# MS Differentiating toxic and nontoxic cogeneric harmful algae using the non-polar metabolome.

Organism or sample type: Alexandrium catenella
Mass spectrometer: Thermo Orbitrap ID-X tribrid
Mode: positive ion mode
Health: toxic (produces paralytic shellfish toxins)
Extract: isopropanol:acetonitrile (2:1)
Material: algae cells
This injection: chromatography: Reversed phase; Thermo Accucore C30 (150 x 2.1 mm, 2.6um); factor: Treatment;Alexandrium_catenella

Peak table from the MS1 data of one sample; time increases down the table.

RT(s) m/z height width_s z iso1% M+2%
327 779.565 3.3e6 4 1 42 12
327 992.697 1.4e6 9 1 71 -
327 1330.018 1.2e6 4 1 105 54
327 846.624 1.0e6 7 1 56 -
327 848.640 7.7e5 3 1 71 -
327 948.671 7.2e5 33 1 81 22
327 939.548 6.0e5 7 1 64 22
327 968.697 5.1e5 7 1 81 17
327 944.697 4.1e5 7 - - -
327 782.593 4.1e5 5 1 36 -
327 1615.040 4.0e5 3 1 46 -
328 339.289 8.4e5 4 - - -
328 923.553 7.0e5 5 1 82 -
328 916.703 5.3e5 9 1 59 -
328 874.656 4.8e5 9 1 63 -
328 667.530 1.0e6 4 1 49 -
328 942.739 6.6e5 7 1 58 21
328 1071.826 6.5e5 6 1 31 -
328 1020.729 5.4e5 12 - - -
328 649.519 4.5e5 4 1 52 -
329 452.483 2.4e6 6 1 31 4
329 1356.034 7.6e5 5 1 92 53
329 539.587 4.3e5 7 1 41 -
329 711.567 4.2e5 5 1 58 -
329 988.760 4.1e5 7 1 49 -
330 946.713 1.5e6 6 1 75 21
330 1070.823 8.4e5 5 - - -
330 1012.724 6.9e5 4 1 77 -
330 889.511 6.4e5 5 1 72 16
330 958.734 6.3e5 6 1 59 17
330 1040.755 5.2e5 5 1 93 27
330 705.486 5.2e5 6 1 46 -
330 956.755 5.0e5 3 1 55 20
330 918.682 2.5e6 6 1 64 18
330 923.637 1.1e6 7 1 67 24
330 1082.802 9.4e5 5 1 66 26
330 810.603 8.6e5 4 1 74 19
330 1096.817 6.0e5 5 1 66 38
330 964.666 5.4e5 7 1 67 -
331 593.457 3.3e6 4 1 40 9
